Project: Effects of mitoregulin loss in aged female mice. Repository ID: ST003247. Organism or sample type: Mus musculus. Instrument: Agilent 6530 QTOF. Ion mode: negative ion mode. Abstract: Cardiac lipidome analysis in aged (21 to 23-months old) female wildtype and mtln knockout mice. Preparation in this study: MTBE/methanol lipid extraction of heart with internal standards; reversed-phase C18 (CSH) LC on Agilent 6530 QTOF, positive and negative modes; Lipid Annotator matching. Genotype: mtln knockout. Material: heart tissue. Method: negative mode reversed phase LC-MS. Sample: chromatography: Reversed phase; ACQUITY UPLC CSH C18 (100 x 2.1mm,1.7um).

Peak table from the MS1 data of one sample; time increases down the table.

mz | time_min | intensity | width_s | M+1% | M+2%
355.9 | 0.32 | 3.2e2 | 18 | - | -
113.0 | 0.39 | 3.1e2 | 8 | - | -
352.7 | 0.60 | 2.5e2 | 4 | - | -
258.1 | 0.75 | 3.2e2 | 3 | - | -
249.0 | 0.76 | 5.0e2 | 7 | - | -
256.0 | 0.76 | 4.9e2 | 3 | - | -
217.0 | 0.76 | 4.4e2 | 4 | - | -
118.1 | 0.79 | 4.9e2 | 9 | - | -
271.0 | 0.79 | 4.6e2 | 6 | - | -
289.1 | 0.79 | 3.0e2 | 3 | - | -
208.0 | 0.80 | 5.0e2 | 4 | - | -
287.0 | 0.80 | 4.9e2 | 6 | - | -
112.1 | 0.80 | 4.0e2 | 5 | - | -
231.0 | 0.80 | 3.9e2 | 3 | - | -
273.1 | 0.80 | 3.7e2 | 6 | - | -
209.1 | 0.80 | 3.5e2 | 6 | - | -
310.1 | 0.80 | 3.0e2 | 4 | - | -
151.0 | 0.80 | 3.0e2 | 3 | - | -
241.1 | 0.80 | 2.7e2 | 6 | - | -
119.0 | 0.81 | 5.1e2 | 9 | - | -
219.0 | 0.81 | 4.9e2 | 9 | - | -
135.0 | 0.81 | 4.8e2 | 8 | - | -
242.1 | 0.81 | 4.7e2 | 4 | - | -
129.0 | 0.81 | 4.5e2 | 8 | - | -
295.1 | 0.81 | 4.5e2 | 7 | - | -
164.1 | 0.81 | 4.4e2 | 9 | - | -
206.1 | 0.81 | 3.7e2 | 11 | - | -
225.0 | 0.81 | 3.7e2 | 12 | - | -
386.1 | 0.81 | 3.6e2 | 6 | - | -
283.1 | 0.81 | 3.4e2 | 4 | - | -
253.1 | 0.81 | 3.2e2 | 7 | - | -
189.1 | 0.82 | 5.2e2 | 11 | - | -
173.0 | 0.82 | 4.7e2 | 11 | - | -
283.0 | 0.82 | 4.6e2 | 12 | - | -
128.0 | 0.82 | 3.0e2 | 6 | - | -
148.0 | 0.82 | 2.8e2 | 4 | - | -
583.4 | 0.82 | 2.7e2 | 6 | - | -
956.6 | 0.83 | 4.7e2 | 6 | - | -
236.0 | 0.83 | 4.4e2 | 8 | - | -
1095.7 | 0.83 | 4.3e2 | 10 | - | -
